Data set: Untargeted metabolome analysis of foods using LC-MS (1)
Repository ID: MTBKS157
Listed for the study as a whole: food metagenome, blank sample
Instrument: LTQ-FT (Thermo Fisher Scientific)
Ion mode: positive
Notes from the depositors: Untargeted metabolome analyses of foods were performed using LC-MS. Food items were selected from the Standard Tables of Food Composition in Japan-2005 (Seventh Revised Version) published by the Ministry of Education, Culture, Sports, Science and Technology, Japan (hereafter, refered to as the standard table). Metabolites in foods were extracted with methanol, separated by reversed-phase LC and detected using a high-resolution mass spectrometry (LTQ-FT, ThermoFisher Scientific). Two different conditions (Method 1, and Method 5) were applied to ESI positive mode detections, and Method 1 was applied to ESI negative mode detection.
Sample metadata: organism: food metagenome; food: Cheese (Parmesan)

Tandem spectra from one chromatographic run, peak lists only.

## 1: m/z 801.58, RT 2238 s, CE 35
- m/z: 702.00; Int: 9637
- m/z: 732.79; Int: 4720
- m/z: 762.77; Int: 6119
- m/z: 771.21; Int: 9999
- m/z: 773.33; Int: 4525
- m/z: 777.87; Int: 7723
- m/z: 781.39; Int: 7036
- m/z: 783.83; Int: 6737
- m/z: 785.71; Int: 8720
- m/z: 788.88; Int: 5991
- m/z: 790.13; Int: 5644
- m/z: 792.21; Int: 4714

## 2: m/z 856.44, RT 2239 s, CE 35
- m/z: 496.31; Int: 458
- m/z: 610.41; Int: 1048
- m/z: 643.37; Int: 9999
- m/z: 692.35; Int: 482
- m/z: 709.39; Int: 1817

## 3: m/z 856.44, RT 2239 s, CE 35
- m/z: 496.34; Int: 449
- m/z: 610.39; Int: 1063
- m/z: 643.40; Int: 9999
- m/z: 644.40; Int: 2697
- m/z: 692.38; Int: 483
- m/z: 709.43; Int: 1910
- m/z: 710.40; Int: 662

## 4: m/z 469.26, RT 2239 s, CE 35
- m/z: 156.98; Int: 694
- m/z: 245.18; Int: 673
- m/z: 259.18; Int: 1332
- m/z: 276.28; Int: 1155
- m/z: 287.12; Int: 1467
- m/z: 304.24; Int: 5087
- m/z: 305.32; Int: 1005
- m/z: 313.15; Int: 446
- m/z: 322.34; Int: 3571
- m/z: 433.42; Int: 1368
- m/z: 451.46; Int: 1141
- m/z: 452.33; Int: 9999

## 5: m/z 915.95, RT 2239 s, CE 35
- m/z: 842.25; Int: 1772
- m/z: 851.95; Int: 1542
- m/z: 864.87; Int: 1738
- m/z: 867.87; Int: 1592
- m/z: 879.55; Int: 2840
- m/z: 880.93; Int: 2824
- m/z: 881.79; Int: 2064
- m/z: 889.96; Int: 1636
- m/z: 892.54; Int: 7574
- m/z: 895.64; Int: 6748
- m/z: 897.96; Int: 1710
- m/z: 902.88; Int: 9999

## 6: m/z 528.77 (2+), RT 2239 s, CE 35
- m/z: 504.79; Int: 2431
- m/z: 510.53; Int: 9999
- m/z: 511.23; Int: 2964
- m/z: 511.91; Int: 3366
- m/z: 519.43; Int: 1988
- m/z: 544.71; Int: 2461
- m/z: 546.80; Int: 2447
- m/z: 550.00; Int: 3264
- m/z: 551.82; Int: 3249
- m/z: 584.63; Int: 2254
- m/z: 591.19; Int: 3899
- m/z: 637.46; Int: 2522
- m/z: 652.08; Int: 3005
- m/z: 660.52; Int: 7817

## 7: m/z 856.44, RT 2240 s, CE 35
- m/z: 496.37; Int: 431
- m/z: 610.35; Int: 1091
- m/z: 643.36; Int: 9999
- m/z: 644.38; Int: 3181
- m/z: 692.30; Int: 542
- m/z: 709.46; Int: 1759
- m/z: 710.48; Int: 612

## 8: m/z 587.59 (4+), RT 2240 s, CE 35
- m/z: 405.89; Int: 5580
- m/z: 513.66; Int: 3039
- m/z: 571.94; Int: 9999
- m/z: 667.85; Int: 5668
- m/z: 668.65; Int: 2832
- m/z: 710.87; Int: 4253
- m/z: 750.62; Int: 3891
- m/z: 769.54; Int: 3479
- m/z: 770.29; Int: 3794
- m/z: 810.56; Int: 5742
- m/z: 811.56; Int: 2805
- m/z: 1965.76; Int: 2656
- m/z: 1985.30; Int: 2475
- m/z: 1989.73; Int: 3735

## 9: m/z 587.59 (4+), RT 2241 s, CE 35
- m/z: 405.95; Int: 6835
- m/z: 513.61; Int: 3176
- m/z: 571.91; Int: 9999
- m/z: 660.68; Int: 1880
- m/z: 667.84; Int: 6108
- m/z: 668.60; Int: 1836
- m/z: 710.82; Int: 4709
- m/z: 713.62; Int: 1825
- m/z: 739.29; Int: 2610
- m/z: 750.53; Int: 2561
- m/z: 769.77; Int: 6689
- m/z: 810.53; Int: 6616
- m/z: 811.58; Int: 2306
- m/z: 1996.79; Int: 1595

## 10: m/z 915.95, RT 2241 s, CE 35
- m/z: 838.36; Int: 2321
- m/z: 860.53; Int: 2798
- m/z: 871.34; Int: 2304
- m/z: 875.08; Int: 2866
- m/z: 878.61; Int: 2334
- m/z: 881.63; Int: 3551
- m/z: 890.27; Int: 3283
- m/z: 892.37; Int: 4434
- m/z: 893.17; Int: 7252
- m/z: 895.67; Int: 4285
- m/z: 898.23; Int: 3200
- m/z: 902.87; Int: 9999
- m/z: 904.08; Int: 2570
- m/z: 905.46; Int: 2587

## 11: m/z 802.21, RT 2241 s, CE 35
- m/z: 720.13; Int: 5132
- m/z: 732.55; Int: 4517
- m/z: 738.27; Int: 4182
- m/z: 759.37; Int: 4913
- m/z: 771.61; Int: 4389
- m/z: 773.62; Int: 5036
- m/z: 781.74; Int: 9999
- m/z: 783.88; Int: 9498
- m/z: 789.31; Int: 4790
- m/z: 790.15; Int: 4462
- m/z: 791.94; Int: 4330

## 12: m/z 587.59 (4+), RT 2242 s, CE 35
- m/z: 405.96; Int: 8036
- m/z: 513.54; Int: 2154
- m/z: 550.50; Int: 2064
- m/z: 571.97; Int: 9999
- m/z: 667.69; Int: 5131
- m/z: 668.47; Int: 4875
- m/z: 710.71; Int: 4465
- m/z: 711.36; Int: 2173
- m/z: 750.68; Int: 4606
- m/z: 769.77; Int: 8324
- m/z: 770.58; Int: 1959
- m/z: 810.61; Int: 6830
- m/z: 811.51; Int: 3369
- m/z: 1974.44; Int: 2456

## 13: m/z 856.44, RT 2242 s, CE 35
- m/z: 496.29; Int: 471
- m/z: 610.40; Int: 1103
- m/z: 643.43; Int: 9999
- m/z: 644.47; Int: 2624
- m/z: 692.48; Int: 419
- m/z: 709.42; Int: 1819
- m/z: 710.45; Int: 590

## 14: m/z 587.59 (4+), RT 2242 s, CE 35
- m/z: 405.98; Int: 6391
- m/z: 504.32; Int: 1876
- m/z: 513.65; Int: 3708
- m/z: 571.94; Int: 9999
- m/z: 667.69; Int: 4143
- m/z: 668.41; Int: 4245
- m/z: 710.81; Int: 4287
- m/z: 713.33; Int: 2208
- m/z: 750.51; Int: 2127
- m/z: 769.72; Int: 6000
- m/z: 810.57; Int: 4643
- m/z: 811.54; Int: 2184
- m/z: 1947.52; Int: 2700
- m/z: 1970.55; Int: 4152

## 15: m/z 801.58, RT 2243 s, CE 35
- m/z: 692.39; Int: 4543
- m/z: 738.49; Int: 8391
- m/z: 746.50; Int: 4865
- m/z: 762.96; Int: 4394
- m/z: 765.21; Int: 6701
- m/z: 773.56; Int: 9999
- m/z: 775.95; Int: 6910
- m/z: 776.65; Int: 4730
- m/z: 781.24; Int: 6981
- m/z: 782.90; Int: 5003
- m/z: 784.74; Int: 5987
- m/z: 786.05; Int: 7153

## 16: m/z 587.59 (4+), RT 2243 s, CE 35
- m/z: 405.94; Int: 6244
- m/z: 513.53; Int: 2329
- m/z: 571.98; Int: 9999
- m/z: 667.84; Int: 5517
- m/z: 668.68; Int: 3012
- m/z: 710.90; Int: 5253
- m/z: 713.27; Int: 1723
- m/z: 750.43; Int: 2363
- m/z: 751.10; Int: 2602
- m/z: 769.84; Int: 6406
- m/z: 810.62; Int: 4279
- m/z: 811.62; Int: 2162
- m/z: 1987.08; Int: 8666
- m/z: 1995.84; Int: 3818

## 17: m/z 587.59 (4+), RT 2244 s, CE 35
- m/z: 405.97; Int: 3330
- m/z: 513.54; Int: 1355
- m/z: 571.89; Int: 3291
- m/z: 667.58; Int: 1411
- m/z: 668.45; Int: 2043
- m/z: 710.83; Int: 1887
- m/z: 750.49; Int: 1863
- m/z: 769.79; Int: 2851
- m/z: 810.53; Int: 2440
- m/z: 811.60; Int: 1198
- m/z: 1936.01; Int: 1070
- m/z: 1996.78; Int: 9999
- m/z: 1997.54; Int: 1891
- m/z: 1999.82; Int: 1352

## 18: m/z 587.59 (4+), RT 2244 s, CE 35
- m/z: 405.80; Int: 3156
- m/z: 406.48; Int: 2688
- m/z: 572.03; Int: 9999
- m/z: 667.88; Int: 4660
- m/z: 668.61; Int: 2151
- m/z: 710.85; Int: 3513
- m/z: 750.73; Int: 5707
- m/z: 769.77; Int: 6025
- m/z: 810.62; Int: 4348
- m/z: 1938.90; Int: 3371
- m/z: 1940.28; Int: 1827
- m/z: 1993.04; Int: 7446
- m/z: 1998.99; Int: 1764
- m/z: 1999.82; Int: 2990

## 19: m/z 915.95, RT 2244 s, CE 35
- m/z: 777.76; Int: 2675
- m/z: 842.00; Int: 3290
- m/z: 886.42; Int: 3323
- m/z: 892.71; Int: 6468
- m/z: 895.40; Int: 3765
- m/z: 898.29; Int: 2810
- m/z: 899.79; Int: 3819
- m/z: 902.92; Int: 9999

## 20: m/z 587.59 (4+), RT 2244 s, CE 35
- m/z: 405.94; Int: 7680
- m/z: 513.48; Int: 2885
- m/z: 571.95; Int: 9999
- m/z: 667.63; Int: 5288
- m/z: 668.40; Int: 5244
- m/z: 710.78; Int: 4775
- m/z: 713.42; Int: 2983
- m/z: 739.37; Int: 2915
- m/z: 750.52; Int: 3325
- m/z: 769.54; Int: 4279
- m/z: 770.24; Int: 5790
- m/z: 810.57; Int: 6015
- m/z: 1848.00; Int: 3025
- m/z: 1968.16; Int: 4177

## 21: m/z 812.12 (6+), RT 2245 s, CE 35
- m/z: 788.39; Int: 2795
- m/z: 791.42; Int: 2317
- m/z: 903.43; Int: 2378
- m/z: 920.13; Int: 2451
- m/z: 923.47; Int: 3254
- m/z: 928.92; Int: 1988
- m/z: 945.71; Int: 3427
- m/z: 949.32; Int: 9965
- m/z: 960.62; Int: 3845
- m/z: 1884.74; Int: 3310
- m/z: 1952.17; Int: 2883
- m/z: 1964.66; Int: 2610
- m/z: 1976.17; Int: 1963
- m/z: 1995.11; Int: 9999

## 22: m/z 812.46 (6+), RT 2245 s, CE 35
- m/z: 788.25; Int: 1706
- m/z: 791.40; Int: 1673
- m/z: 885.86; Int: 1260
- m/z: 903.59; Int: 2683
- m/z: 920.05; Int: 1279
- m/z: 923.39; Int: 1650
- m/z: 924.16; Int: 1124
- m/z: 929.06; Int: 2722
- m/z: 945.74; Int: 4045
- m/z: 949.22; Int: 4863
- m/z: 960.81; Int: 1110
- m/z: 966.30; Int: 1618
- m/z: 1965.68; Int: 9999
- m/z: 1981.43; Int: 3061

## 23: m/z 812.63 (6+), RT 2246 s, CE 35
- m/z: 788.20; Int: 1334
- m/z: 903.47; Int: 2920
- m/z: 920.21; Int: 2059
- m/z: 923.40; Int: 1323
- m/z: 929.13; Int: 3659
- m/z: 945.75; Int: 1936
- m/z: 949.50; Int: 6318
- m/z: 960.32; Int: 1670
- m/z: 966.28; Int: 1748
- m/z: 1929.62; Int: 1804
- m/z: 1971.09; Int: 1717
- m/z: 1987.36; Int: 3257
- m/z: 1993.32; Int: 9999
- m/z: 1999.33; Int: 1564

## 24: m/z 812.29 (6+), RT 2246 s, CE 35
- m/z: 788.67; Int: 1549
- m/z: 791.22; Int: 1788
- m/z: 900.16; Int: 1798
- m/z: 903.58; Int: 3767
- m/z: 923.62; Int: 3371
- m/z: 929.19; Int: 3318
- m/z: 942.18; Int: 1927
- m/z: 945.78; Int: 3357
- m/z: 949.25; Int: 9164
- m/z: 960.42; Int: 2401
- m/z: 1918.94; Int: 6869
- m/z: 1955.95; Int: 1693
- m/z: 1975.86; Int: 4751
- m/z: 1989.85; Int: 9999

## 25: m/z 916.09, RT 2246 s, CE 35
- m/z: 838.82; Int: 2068
- m/z: 847.91; Int: 3920
- m/z: 860.17; Int: 2891
- m/z: 879.00; Int: 2321
- m/z: 881.77; Int: 4732
- m/z: 892.58; Int: 7024
- m/z: 893.49; Int: 2039
- m/z: 902.90; Int: 9999

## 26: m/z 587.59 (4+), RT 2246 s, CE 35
- m/z: 406.03; Int: 8456
- m/z: 513.70; Int: 4909
- m/z: 571.99; Int: 9716
- m/z: 667.93; Int: 9999
- m/z: 710.73; Int: 6142
- m/z: 739.27; Int: 2912
- m/z: 750.47; Int: 7719
- m/z: 751.21; Int: 3755
- m/z: 769.77; Int: 9242
- m/z: 810.58; Int: 7978
- m/z: 811.56; Int: 4096
- m/z: 1959.05; Int: 4138
- m/z: 1961.20; Int: 3152
- m/z: 1986.84; Int: 5576

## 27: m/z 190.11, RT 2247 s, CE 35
- m/z: 143.99; Int: 3591
- m/z: 171.97; Int: 9999

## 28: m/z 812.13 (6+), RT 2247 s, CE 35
- m/z: 791.04; Int: 2243
- m/z: 885.86; Int: 2832
- m/z: 903.53; Int: 4250
- m/z: 923.33; Int: 2888
- m/z: 929.24; Int: 4611
- m/z: 945.87; Int: 3701
- m/z: 949.29; Int: 8539
- m/z: 960.79; Int: 2258
- m/z: 1859.70; Int: 2261
- m/z: 1896.34; Int: 9955
- m/z: 1961.51; Int: 3310
- m/z: 1962.24; Int: 9999
- m/z: 1983.22; Int: 6430
- m/z: 1988.58; Int: 6327

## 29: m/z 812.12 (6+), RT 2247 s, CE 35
- m/z: 791.34; Int: 2697
- m/z: 802.41; Int: 1411
- m/z: 903.51; Int: 3059
- m/z: 920.10; Int: 2486
- m/z: 923.78; Int: 4299
- m/z: 929.24; Int: 2922
- m/z: 945.81; Int: 2863
- m/z: 949.28; Int: 9999
- m/z: 960.14; Int: 1432
- m/z: 966.32; Int: 2306
- m/z: 1851.54; Int: 1611
- m/z: 1961.77; Int: 1736
- m/z: 1965.58; Int: 4685
- m/z: 1988.08; Int: 1732

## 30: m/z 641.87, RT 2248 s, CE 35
- m/z: 530.47; Int: 4466
- m/z: 583.64; Int: 4182
- m/z: 595.28; Int: 4406
- m/z: 601.84; Int: 8267
- m/z: 620.14; Int: 5108
- m/z: 630.16; Int: 9999

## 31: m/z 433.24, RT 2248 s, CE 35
- m/z: 187.10; Int: 2472
- m/z: 247.05; Int: 958
- m/z: 318.14; Int: 9999
- m/z: 361.23; Int: 848
- m/z: 371.15; Int: 569
- m/z: 415.30; Int: 514

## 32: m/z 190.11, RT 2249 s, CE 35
- m/z: 143.98; Int: 3501
- m/z: 171.91; Int: 9999

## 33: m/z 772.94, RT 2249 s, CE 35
- m/z: 732.52; Int: 8283
- m/z: 738.61; Int: 9193
- m/z: 742.51; Int: 6464
- m/z: 744.29; Int: 6395
- m/z: 746.60; Int: 9999
- m/z: 747.47; Int: 6165
- m/z: 755.19; Int: 8907
- m/z: 757.25; Int: 6213
- m/z: 762.63; Int: 6620

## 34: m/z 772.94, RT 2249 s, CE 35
- m/z: 728.75; Int: 4471
- m/z: 738.48; Int: 3824
- m/z: 744.20; Int: 4174
- m/z: 746.90; Int: 4520
- m/z: 748.12; Int: 3753
- m/z: 757.48; Int: 5662
- m/z: 760.27; Int: 3994
- m/z: 762.44; Int: 9999
- m/z: 763.19; Int: 6972

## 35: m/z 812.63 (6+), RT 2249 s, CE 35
- m/z: 785.54; Int: 3755
- m/z: 788.29; Int: 3899
- m/z: 791.21; Int: 2871
- m/z: 903.70; Int: 2138
- m/z: 904.64; Int: 2331
- m/z: 923.24; Int: 2585
- m/z: 924.07; Int: 3554
- m/z: 929.08; Int: 6767
- m/z: 945.79; Int: 7026
- m/z: 948.98; Int: 5063
- m/z: 949.66; Int: 9999
- m/z: 960.57; Int: 3337
- m/z: 966.46; Int: 2800
- m/z: 1990.27; Int: 2093

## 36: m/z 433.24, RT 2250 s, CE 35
- m/z: 187.04; Int: 2346
- m/z: 247.02; Int: 1149
- m/z: 318.18; Int: 9999
- m/z: 361.17; Int: 816
- m/z: 371.10; Int: 494
- m/z: 415.28; Int: 426

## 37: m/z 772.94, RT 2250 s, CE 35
- m/z: 699.30; Int: 5157
- m/z: 702.00; Int: 5807
- m/z: 706.31; Int: 3740
- m/z: 714.27; Int: 4836
- m/z: 742.79; Int: 9143
- m/z: 744.38; Int: 5620
- m/z: 746.52; Int: 5641
- m/z: 751.03; Int: 4085
- m/z: 757.47; Int: 6641
- m/z: 762.77; Int: 9999

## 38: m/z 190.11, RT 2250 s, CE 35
- m/z: 143.97; Int: 3469
- m/z: 171.89; Int: 9999

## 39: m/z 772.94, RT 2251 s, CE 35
- m/z: 702.36; Int: 9059
- m/z: 738.47; Int: 8525
- m/z: 744.92; Int: 8258
- m/z: 747.03; Int: 9999
- m/z: 753.35; Int: 5025
- m/z: 755.38; Int: 7417
- m/z: 762.88; Int: 9344

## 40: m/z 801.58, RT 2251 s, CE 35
- m/z: 720.03; Int: 4125
- m/z: 737.15; Int: 3585
- m/z: 738.42; Int: 3788
- m/z: 762.69; Int: 4485
- m/z: 777.60; Int: 3935
- m/z: 781.21; Int: 9999
- m/z: 783.69; Int: 3993
- m/z: 786.57; Int: 5684
- m/z: 788.08; Int: 5938
- m/z: 790.47; Int: 4056
- m/z: 791.70; Int: 5877

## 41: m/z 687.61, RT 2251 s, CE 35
- m/z: 523.11; Int: 5590
- m/z: 664.81; Int: 5972
- m/z: 665.79; Int: 6246
- m/z: 667.41; Int: 9999
- m/z: 669.63; Int: 9267

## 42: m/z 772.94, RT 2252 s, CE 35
- m/z: 738.30; Int: 5678
- m/z: 744.55; Int: 3087
- m/z: 746.97; Int: 3224
- m/z: 753.13; Int: 3367
- m/z: 755.07; Int: 3480
- m/z: 757.67; Int: 5474
- m/z: 758.98; Int: 4092
- m/z: 762.62; Int: 9999

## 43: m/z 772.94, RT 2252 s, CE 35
- m/z: 707.27; Int: 4750
- m/z: 726.24; Int: 7436
- m/z: 728.85; Int: 4618
- m/z: 738.80; Int: 7701
- m/z: 741.71; Int: 4554
- m/z: 753.16; Int: 5795
- m/z: 757.55; Int: 9999
- m/z: 759.82; Int: 5732
- m/z: 761.53; Int: 8497
- m/z: 762.77; Int: 8459

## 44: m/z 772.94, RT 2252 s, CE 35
- m/z: 698.95; Int: 5047
- m/z: 702.45; Int: 5890
- m/z: 720.41; Int: 4917
- m/z: 732.37; Int: 7307
- m/z: 744.63; Int: 6730
- m/z: 755.29; Int: 6514
- m/z: 757.61; Int: 8665
- m/z: 760.09; Int: 4293
- m/z: 762.97; Int: 9999

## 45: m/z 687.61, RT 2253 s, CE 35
- m/z: 628.18; Int: 6731
- m/z: 661.87; Int: 8513
- m/z: 665.25; Int: 9999
- m/z: 667.27; Int: 9926
- m/z: 668.09; Int: 8526
- m/z: 669.62; Int: 9065
- m/z: 673.42; Int: 8677
- m/z: 676.19; Int: 6427

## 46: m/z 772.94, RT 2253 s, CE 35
- m/z: 701.40; Int: 6778
- m/z: 738.37; Int: 7495
- m/z: 743.91; Int: 5616
- m/z: 744.79; Int: 7272
- m/z: 746.98; Int: 7703
- m/z: 757.29; Int: 5882
- m/z: 762.90; Int: 9999

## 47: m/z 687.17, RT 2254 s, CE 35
- m/z: 526.61; Int: 4910
- m/z: 667.77; Int: 9999
- m/z: 673.47; Int: 7103
- m/z: 676.33; Int: 5940

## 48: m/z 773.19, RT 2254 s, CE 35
- m/z: 698.75; Int: 9999
- m/z: 738.46; Int: 9274
- m/z: 739.24; Int: 6548
- m/z: 750.93; Int: 8390
- m/z: 755.18; Int: 5021
- m/z: 757.52; Int: 9893
- m/z: 760.98; Int: 5354
- m/z: 762.31; Int: 8591
- m/z: 762.98; Int: 7501

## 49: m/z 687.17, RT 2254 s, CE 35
- m/z: 521.98; Int: 7601
- m/z: 522.91; Int: 4990
- m/z: 665.11; Int: 9999
- m/z: 667.65; Int: 9810
- m/z: 675.75; Int: 5391
- m/z: 677.97; Int: 9923

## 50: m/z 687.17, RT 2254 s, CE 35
- m/z: 526.34; Int: 5072
- m/z: 665.06; Int: 9999
- m/z: 667.50; Int: 5972
- m/z: 669.37; Int: 6445
- m/z: 670.22; Int: 4432
- m/z: 673.43; Int: 5103
- m/z: 676.00; Int: 5644
- m/z: 677.64; Int: 5648

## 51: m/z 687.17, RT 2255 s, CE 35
- m/z: 522.20; Int: 5509
- m/z: 618.92; Int: 6179
- m/z: 662.43; Int: 6652
- m/z: 664.37; Int: 6657
- m/z: 665.35; Int: 5950
- m/z: 667.75; Int: 6216
- m/z: 669.67; Int: 6873
- m/z: 675.00; Int: 4449
- m/z: 675.96; Int: 9999
- m/z: 678.74; Int: 4765
- m/z: 679.48; Int: 4579

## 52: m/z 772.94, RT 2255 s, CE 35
- m/z: 701.99; Int: 7429
- m/z: 720.33; Int: 6121
- m/z: 738.96; Int: 8792
- m/z: 742.69; Int: 6359
- m/z: 757.58; Int: 5808
- m/z: 759.83; Int: 6167
- m/z: 762.60; Int: 9999

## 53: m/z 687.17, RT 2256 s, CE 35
- m/z: 522.96; Int: 2881
- m/z: 656.18; Int: 2826
- m/z: 665.29; Int: 9999
- m/z: 667.56; Int: 3048
- m/z: 669.63; Int: 3875
- m/z: 673.24; Int: 7141
- m/z: 675.16; Int: 3880
- m/z: 676.68; Int: 4441
- m/z: 677.74; Int: 3339

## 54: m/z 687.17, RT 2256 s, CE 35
- m/z: 522.24; Int: 4859
- m/z: 550.70; Int: 2757
- m/z: 654.00; Int: 3077
- m/z: 655.38; Int: 2355
- m/z: 665.24; Int: 9999
- m/z: 667.43; Int: 5444
- m/z: 669.90; Int: 4981
- m/z: 671.67; Int: 3758
- m/z: 673.36; Int: 3440
- m/z: 677.56; Int: 2377
- m/z: 678.59; Int: 4506

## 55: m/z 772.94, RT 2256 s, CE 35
- m/z: 699.10; Int: 4970
- m/z: 701.45; Int: 5721
- m/z: 736.35; Int: 4706
- m/z: 746.85; Int: 5111
- m/z: 750.92; Int: 6777
- m/z: 757.44; Int: 6937
- m/z: 762.35; Int: 9999
- m/z: 763.09; Int: 7480

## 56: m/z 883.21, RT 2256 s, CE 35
- m/z: 809.88; Int: 2456
- m/z: 830.88; Int: 2802
- m/z: 835.26; Int: 5608
- m/z: 860.12; Int: 4316
- m/z: 861.68; Int: 4714
- m/z: 863.12; Int: 6061
- m/z: 864.59; Int: 9999
- m/z: 865.43; Int: 5697

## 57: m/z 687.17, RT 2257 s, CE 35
- m/z: 522.17; Int: 4858
- m/z: 653.57; Int: 4301
- m/z: 662.16; Int: 4324
- m/z: 665.57; Int: 7652
- m/z: 667.43; Int: 4114
- m/z: 668.76; Int: 3845
- m/z: 673.41; Int: 9999
- m/z: 676.12; Int: 6751
- m/z: 677.65; Int: 5114

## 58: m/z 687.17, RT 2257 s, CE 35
- m/z: 522.58; Int: 5671
- m/z: 653.20; Int: 4403
- m/z: 665.25; Int: 9999
- m/z: 668.01; Int: 6907
- m/z: 669.59; Int: 6231
- m/z: 673.39; Int: 5143
- m/z: 678.85; Int: 5599

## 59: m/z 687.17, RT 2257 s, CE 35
- m/z: 522.49; Int: 5381
- m/z: 658.88; Int: 5087
- m/z: 663.61; Int: 6725
- m/z: 665.12; Int: 9999
- m/z: 667.64; Int: 4423
- m/z: 669.48; Int: 4151
- m/z: 670.79; Int: 3783
- m/z: 673.44; Int: 5692
- m/z: 676.01; Int: 4181

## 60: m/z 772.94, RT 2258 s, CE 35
- m/z: 702.29; Int: 3156
- m/z: 714.53; Int: 2447
- m/z: 728.86; Int: 2561
- m/z: 732.35; Int: 3087
- m/z: 733.36; Int: 2383
- m/z: 738.93; Int: 2317
- m/z: 757.62; Int: 5568
- m/z: 761.02; Int: 2896
- m/z: 762.78; Int: 9999
